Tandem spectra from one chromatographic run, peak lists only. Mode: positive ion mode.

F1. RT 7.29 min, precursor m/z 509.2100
90.9765 100
158.9657 8
167.0541 5
227.9821 4
298.3004 5
327.2263 99
328.2289 29
330.3297 5
373.2323 100
374.2350 35
486.7960 5

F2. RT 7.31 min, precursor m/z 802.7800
90.9775 100
141.0894 8
149.9930 7
158.9663 82
209.2107 7
226.9512 91
233.0770 7
294.9413 8
349.1094 7
407.9347 7

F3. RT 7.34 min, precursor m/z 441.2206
53.0450 2
59.0611 6
90.9765 100
142.9439 3
158.9648 5
327.2258 81
328.2304 22
373.2328 64
374.2413 18

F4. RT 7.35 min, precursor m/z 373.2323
57.0110 2
57.0360 1
79.9982 2
90.9765 100
136.9583 2
158.9653 4
327.1901 6
327.2260 93
328.2301 25
373.2357 22

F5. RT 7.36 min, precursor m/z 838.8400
90.9765 54
158.9639 54
162.1819 2
172.1743 2
207.8402 2
226.9307 5
226.9512 100
294.9377 15
362.9251 14
395.1322 2
430.9224 8
498.0893 2
643.1741 2

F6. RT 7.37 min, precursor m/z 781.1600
74.0280 7
90.9774 34
137.8954 7
145.0582 7
146.8892 7
313.2149 8
327.2272 59
373.2325 100
374.2395 12
390.7938 7
410.3697 8
452.1017 9
509.2202 11
597.5154 9

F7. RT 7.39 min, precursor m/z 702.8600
90.9765 89
158.9639 79
226.9311 6
226.9512 100
227.9570 3
252.8945 1
279.2556 1
294.9383 15
351.9182 1
362.9251 8
430.9199 2
580.1378 2
630.8836 1

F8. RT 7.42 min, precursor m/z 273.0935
58.0048 1
90.9774 1
150.1046 6
201.1651 1
233.0782 1
273.0936 100

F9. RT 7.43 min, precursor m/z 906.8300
52.9703 3
56.9596 3
90.9766 57
119.1116 3
158.9637 64
177.0987 4
226.9510 100
294.9421 15
362.9318 14
430.9182 7
722.7983 4

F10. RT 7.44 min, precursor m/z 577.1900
90.9766 71
96.0463 4
158.9652 7
231.7932 4
302.8723 4
327.2262 77
328.2309 13
359.4280 5
373.2328 100
374.2419 22
375.2473 5
400.7039 5
441.2279 5

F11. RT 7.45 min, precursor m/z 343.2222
50.0499 3
89.0601 5
90.9775 18
100.8583 3
107.9677 12
116.0364 3
289.7739 3
299.1997 17
303.1910 3
343.2218 100

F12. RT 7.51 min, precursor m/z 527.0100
90.9772 13
132.1334 6
158.9658 8
255.0574 100
262.7773 6
323.0499 28

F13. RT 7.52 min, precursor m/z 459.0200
89.0928 5
90.9774 22
120.9882 7
158.9650 7
189.0524 6
200.2072 5
255.0577 100
256.0643 6
323.0464 19
329.2079 7
456.2632 7

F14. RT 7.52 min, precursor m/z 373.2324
90.9765 100
158.9651 3
327.2260 95
328.2296 22

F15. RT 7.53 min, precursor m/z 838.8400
53.0658 2
73.0291 2
84.9155 2
90.9765 60
129.9986 3
158.9639 62
206.7922 2
226.9308 5
226.9512 100
227.9557 3
294.9429 14
362.9325 14
401.8233 2
430.9186 5
511.7984 2
523.0202 3

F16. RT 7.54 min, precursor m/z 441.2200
59.0611 15
73.0289 4
90.9765 100
98.8765 3
158.9659 14
225.9196 4
271.1561 4
327.2262 95
328.2350 20
333.0058 4
373.2330 76
374.2424 21
387.1808 4
429.2924 4

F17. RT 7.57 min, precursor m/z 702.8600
74.0709 1
90.9765 76
158.9639 68
226.9309 5
226.9512 100
227.9560 2
235.0278 1
294.9382 14
341.6725 1
362.9256 9
430.5069 1
430.9214 2
442.0718 1
593.4795 1
697.4066 1

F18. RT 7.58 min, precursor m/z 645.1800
90.9765 79
105.0355 6
191.0656 6
327.2265 100
328.2352 13
350.9223 6
363.2675 7
373.2332 89
374.2417 25
427.0879 8
441.1572 7
601.6513 7

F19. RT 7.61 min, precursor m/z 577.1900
90.9766 90
158.9658 12
171.1559 6
235.0987 6
322.1322 8
327.2265 100
328.2340 22
373.2318 89
374.2359 21
559.9603 7

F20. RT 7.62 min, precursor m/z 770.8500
65.8933 1
84.9542 1
89.9852 1
90.9765 71
92.1085 1
158.9639 65
199.0108 1
213.9935 2
226.9311 5
226.9511 100
294.9427 8
362.9259 10

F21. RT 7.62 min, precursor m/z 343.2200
75.9081 4
90.9773 14
107.9677 8
133.0870 4
163.0775 6
299.1999 17
343.2213 100

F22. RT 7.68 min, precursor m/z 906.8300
73.0473 1
80.9485 1
86.0969 2
90.9765 37
91.0573 6
158.9639 44
167.0576 3
184.0759 8
216.9254 3
225.0446 1
226.9202 4
226.9311 5
226.9512 100
227.9579 4
239.0978 4
285.0099 1
294.9379 6
299.0652 4
355.0740 3
356.0757 1
359.0351 4
362.9265 18
429.0931 1
430.9146 11
498.9097 1
719.5074 1

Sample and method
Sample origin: Homo sapiens
Instrument: Q Exactive
Preparation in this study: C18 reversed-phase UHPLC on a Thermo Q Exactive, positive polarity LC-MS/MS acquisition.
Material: feces
Method: C18 RP-UHPLC, positive mode, Q Exactive
Title: ONR HumanStudy
Keywords: Sleep
